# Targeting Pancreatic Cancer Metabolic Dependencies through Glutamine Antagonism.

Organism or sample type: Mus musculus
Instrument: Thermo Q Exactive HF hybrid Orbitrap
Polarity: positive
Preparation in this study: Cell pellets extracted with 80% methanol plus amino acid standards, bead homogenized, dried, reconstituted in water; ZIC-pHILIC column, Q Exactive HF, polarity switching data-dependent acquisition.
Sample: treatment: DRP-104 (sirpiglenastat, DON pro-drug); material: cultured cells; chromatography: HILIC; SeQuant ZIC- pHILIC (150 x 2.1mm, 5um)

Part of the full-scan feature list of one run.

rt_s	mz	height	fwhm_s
551	487.524	1.2e5	17
551	77.980	7.3e4	7
551	121.835	7.0e4	9
551	776.641	5.2e4	15
552	78.013	2.1e5	12
552	115.776	1.1e5	18
552	213.123	1.0e5	14
552	121.922	9.5e4	21
552	157.097	6.5e4	17
552	121.847	5.7e4	14
552	121.767	3.9e4	17
552	77.968	3.4e4	25
554	77.991	2.0e5	10
554	78.001	1.8e5	6
554	160.034	1.3e5	17
554	121.884	1.1e5	12
554	78.017	8.8e4	15
554	77.994	7.9e4	9
554	78.005	7.7e4	15
554	78.009	5.8e4	15
554	166.048	5.7e4	14
554	77.987	5.2e4	19
554	78.019	5.2e4	13
554	93.729	3.9e4	24
554	121.843	3.6e4	20
554	123.089	3.6e4	13
554	74.079	3.3e4	12
555	333.171	1.5e5	20
555	219.018	1.1e5	15
555	74.073	1.0e5	15
555	79.042	6.1e4	20
555	68.050	6.0e4	16
555	216.670	4.8e4	30
555	93.730	4.2e4	26
555	77.986	4.1e4	18
555	93.732	3.9e4	26
555	78.048	3.4e4	20
555	77.956	3.3e4	44
556	78.012	2.6e5	5
556	77.989	2.4e5	5
556	130.131	2.3e5	9
556	121.854	2.3e5	8
556	78.001	2.0e5	5
556	115.775	1.7e5	9
556	116.368	1.6e5	6
556	115.799	1.1e5	9
556	116.344	9.8e4	9
556	121.832	9.5e4	9
556	121.765	9.2e4	6
556	130.511	8.9e4	23
556	78.023	8.4e4	8
556	122.404	6.5e4	13
556	78.018	6.1e4	6
556	487.689	5.8e4	26
556	940.783	5.5e4	9
556	487.334	5.0e4	33
556	77.967	4.7e4	36
556	121.791	4.5e4	12
556	121.810	4.5e4	36
556	610.847	3.6e4	5
556	189.123	3.2e4	19
558	121.899	2.4e5	9
558	77.989	1.9e5	15
558	138.053	1.3e5	13
558	78.024	1.1e5	8
558	129.808	9.8e4	12
558	221.017	8.0e4	9
558	941.085	7.8e4	9
558	121.888	7.5e4	16
558	194.048	6.0e4	22
558	212.827	4.1e4	41
558	71.063	3.9e4	17
558	120.081	3.5e4	45
559	77.990	2.2e5	5
559	78.013	1.7e5	4
559	487.515	1.5e5	9
559	116.025	1.4e5	6
559	77.978	1.1e5	14
559	371.121	1.0e5	15
559	77.987	7.5e4	6
559	78.006	6.1e4	27
559	156.077	5.8e4	12
559	70.077	4.4e4	12
559	225.032	4.0e4	18
560	78.002	1.8e5	6
560	130.213	1.7e5	14
560	77.990	1.7e5	6
560	121.856	1.6e5	7
560	130.105	1.3e5	26
560	121.885	1.1e5	7
560	130.143	9.8e4	15
560	78.007	8.8e4	15
560	78.018	8.7e4	10
560	78.025	7.9e4	4
560	121.890	7.7e4	20
560	78.008	7.7e4	26
560	121.908	7.2e4	15
560	78.010	6.5e4	7
560	121.894	6.5e4	31
560	121.833	6.3e4	33
560	121.870	5.3e4	21
560	77.994	4.7e4	25
560	121.859	4.5e4	17
560	77.976	3.5e4	27
561	78.012	1.9e5	11
561	122.109	1.9e5	16
561	121.896	6.2e4	23
561	132.159	3.9e4	16
561	121.966	3.6e4	19
562	121.876	2.4e5	9
562	77.988	1.3e5	9
562	77.978	7.8e4	11
562	244.094	6.7e4	13
562	130.217	5.2e4	10
562	130.119	3.8e4	22
564	116.047	1.9e5	5
564	121.921	6.4e4	13
564	130.141	5.4e4	22
564	78.016	5.0e4	26
565	163.054	4.3e4	15
566	78.001	1.4e5	13
566	78.024	9.8e4	22
568	145.985	1.2e5	25
568	129.808	1.1e5	18
568	130.512	9.3e4	11
568	461.137	7.2e4	40
568	284.294	4.0e4	78
568	212.058	3.4e4	39
569	129.836	9.3e4	29
569	130.483	8.5e4	28
569	129.809	8.1e4	11
569	288.202	6.5e4	9
569	77.992	3.5e4	25
569	129.066	3.4e4	14
569	692.557	3.4e4	21
570	121.874	1.8e5	8
570	130.213	1.7e5	12
570	147.984	7.3e4	67
570	126.066	5.1e4	23
570	73.089	4.3e4	21
570	771.607	4.3e4	27
570	487.327	3.4e4	9
572	118.065	2.6e5	18
572	423.181	1.9e5	36
572	173.081	1.4e5	14
572	204.063	1.1e5	18
572	130.174	1.0e5	33
572	77.978	7.7e4	19
572	211.984	7.0e4	26
572	121.921	6.4e4	14
572	137.060	6.3e4	7
572	131.135	6.1e4	24
572	194.112	5.2e4	10
572	139.050	4.8e4	20
572	211.423	3.9e4	58
572	369.212	3.3e4	18
573	121.876	2.1e5	5
573	101.070	1.8e5	14
573	121.854	1.5e5	9
573	78.012	1.4e5	19
573	121.065	1.0e5	18
573	130.144	9.0e4	15
573	437.132	8.8e4	22
573	796.618	5.8e4	17
573	230.113	5.5e4	8
573	183.078	5.1e4	11
573	212.063	4.2e4	30
573	218.113	4.0e4	19
573	439.127	3.8e4	9
573	77.967	3.7e4	20
573	100.040	3.6e4	74
573	126.073	3.4e4	14
573	766.571	3.3e4	7
573	811.666	3.2e4	12
574	130.106	1.6e5	12
574	121.899	1.3e5	8
574	78.012	1.2e5	12
574	78.024	7.0e4	17
574	261.144	5.9e4	14
574	211.365	5.8e4	44
574	212.829	5.1e4	35
574	128.071	4.8e4	18
574	288.202	4.7e4	17
574	142.086	4.6e4	49
574	126.103	4.1e4	24
574	218.114	3.8e4	15
574	177.087	3.7e4	27
574	252.095	3.3e4	7
576	212.039	2.5e5	34
576	226.045	2.1e5	19
576	77.989	1.3e5	13
576	78.001	1.1e5	14
576	124.085	1.1e5	15
576	170.092	5.9e4	13
576	811.600	5.8e4	31
576	236.081	5.2e4	21
576	257.074	4.3e4	15
576	532.438	3.8e4	23
576	800.651	3.4e4	10
577	121.876	1.7e5	23
